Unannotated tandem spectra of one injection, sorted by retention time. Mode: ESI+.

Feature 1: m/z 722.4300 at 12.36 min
peak_list <- data.frame(x = c(579.362, 586.578, 625.528, 637.208, 638.025, 639.806, 640.603, 641.443, 647.390, 659.560, 662.602, 663.603, 664.555, 665.507, 678.875, 703.515, 704.575, 705.619),
  i = c(14, 21, 21, 64, 18, 16, 24, 35, 13, 20, 19, 19, 28, 15, 15, 20, 67, 100))

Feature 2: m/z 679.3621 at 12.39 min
peak_list <- data.frame(x = c(395.303, 411.171, 549.022, 553.460, 591.335, 597.201, 619.470, 621.613, 647.623, 654.674, 660.278, 661.400),
  i = c(13, 13, 34, 68, 47, 44, 100, 16, 38, 12, 18, 33))

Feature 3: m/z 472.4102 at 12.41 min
peak_list <- data.frame(x = c(311.338, 325.307, 328.967, 353.211, 357.085, 385.203, 387.161, 388.092, 411.100, 412.099, 413.127, 414.147, 415.018, 417.330, 428.194, 453.694, 454.496, 455.379),
  i = c(26, 23, 23, 25, 20, 22, 70, 44, 23, 29, 36, 97, 38, 78, 26, 33, 70, 100))

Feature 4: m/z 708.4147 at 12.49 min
peak_list <- data.frame(x = c(410.870, 538.472, 619.573, 621.380, 622.851, 623.506, 624.231, 625.749, 626.562, 627.458, 648.044, 649.438, 650.496, 651.537, 673.962, 689.651, 690.650, 691.592),
  i = c(7, 6, 6, 100, 17, 70, 13, 11, 39, 13, 19, 26, 10, 8, 8, 8, 16, 45))

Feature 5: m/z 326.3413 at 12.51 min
peak_list <- data.frame(x = c(196.238, 210.093, 211.247, 239.192, 241.066, 242.066, 244.894, 251.003, 252.166, 265.298, 267.187, 268.241, 268.964, 284.335, 294.344, 298.212, 308.312, 309.216),
  i = c(22, 15, 34, 90, 31, 25, 37, 82, 14, 23, 51, 19, 26, 23, 29, 12, 100, 57))

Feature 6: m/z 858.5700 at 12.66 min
peak_list <- data.frame(x = c(712.461, 713.512, 717.410, 718.330, 720.570, 741.289, 771.667, 773.369, 776.293, 777.359, 798.788, 799.582, 800.440, 808.847, 814.593, 820.482, 840.655, 841.601),
  i = c(9, 12, 10, 9, 100, 10, 13, 94, 58, 46, 47, 24, 19, 8, 14, 10, 31, 16))

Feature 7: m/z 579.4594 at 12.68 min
peak_list <- data.frame(x = c(279.126, 405.355, 494.024, 495.024, 497.117, 519.519, 521.300, 522.197, 535.253, 543.569, 544.563, 547.431, 560.729, 561.566, 562.569, 570.585),
  i = c(4, 3, 6, 7, 7, 10, 9, 7, 5, 6, 11, 3, 6, 98, 100, 5))

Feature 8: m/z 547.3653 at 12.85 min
peak_list <- data.frame(x = c(305.209, 371.145, 393.388, 419.287, 433.335, 447.867, 449.088, 461.123, 462.899, 464.923, 487.460, 489.299, 502.946, 511.407, 528.569, 529.506, 530.459, 538.520),
  i = c(6, 6, 6, 13, 8, 8, 6, 5, 17, 19, 8, 14, 14, 7, 41, 100, 38, 6))

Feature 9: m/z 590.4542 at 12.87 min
peak_list <- data.frame(x = c(184.190, 224.255, 274.086, 433.340, 503.335, 504.691, 505.521, 508.259, 509.276, 515.119, 529.752, 530.853, 532.143, 533.248, 558.543, 572.478, 573.430, 581.647),
  i = c(4, 5, 4, 7, 12, 12, 13, 14, 16, 5, 15, 25, 20, 9, 6, 46, 100, 9))

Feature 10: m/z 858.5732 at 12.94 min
peak_list <- data.frame(x = c(518.450, 679.190, 734.828, 768.587, 770.616, 773.305, 776.300, 777.209, 777.922, 798.469, 799.217, 800.319, 801.442, 814.379, 815.408, 839.093, 840.247, 841.062),
  i = c(53, 17, 14, 25, 16, 100, 22, 31, 15, 20, 17, 36, 31, 14, 18, 13, 34, 35))

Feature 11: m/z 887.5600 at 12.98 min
peak_list <- data.frame(x = c(588.328, 704.511, 715.526, 717.937, 771.494, 785.503, 788.897, 789.759, 801.614, 802.591, 803.431, 805.586, 827.617, 828.596, 829.568, 860.995, 869.798, 870.517),
  i = c(7, 8, 6, 6, 7, 100, 4, 8, 16, 33, 10, 19, 9, 12, 35, 5, 10, 6))

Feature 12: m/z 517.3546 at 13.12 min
peak_list <- data.frame(x = c(245.276, 251.170, 256.207, 340.168, 419.329, 429.670, 432.027, 433.149, 435.135, 435.984, 449.320, 457.163, 458.127, 459.116, 459.901, 467.416, 481.325, 499.466),
  i = c(5, 5, 7, 4, 13, 6, 7, 13, 10, 4, 4, 15, 9, 12, 7, 6, 7, 100))

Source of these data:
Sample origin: Homo sapiens
Mass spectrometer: LTQ Velos ETD
Method: LC-MS/MS lipidomics positive mode
Material: blood plasma
Clinical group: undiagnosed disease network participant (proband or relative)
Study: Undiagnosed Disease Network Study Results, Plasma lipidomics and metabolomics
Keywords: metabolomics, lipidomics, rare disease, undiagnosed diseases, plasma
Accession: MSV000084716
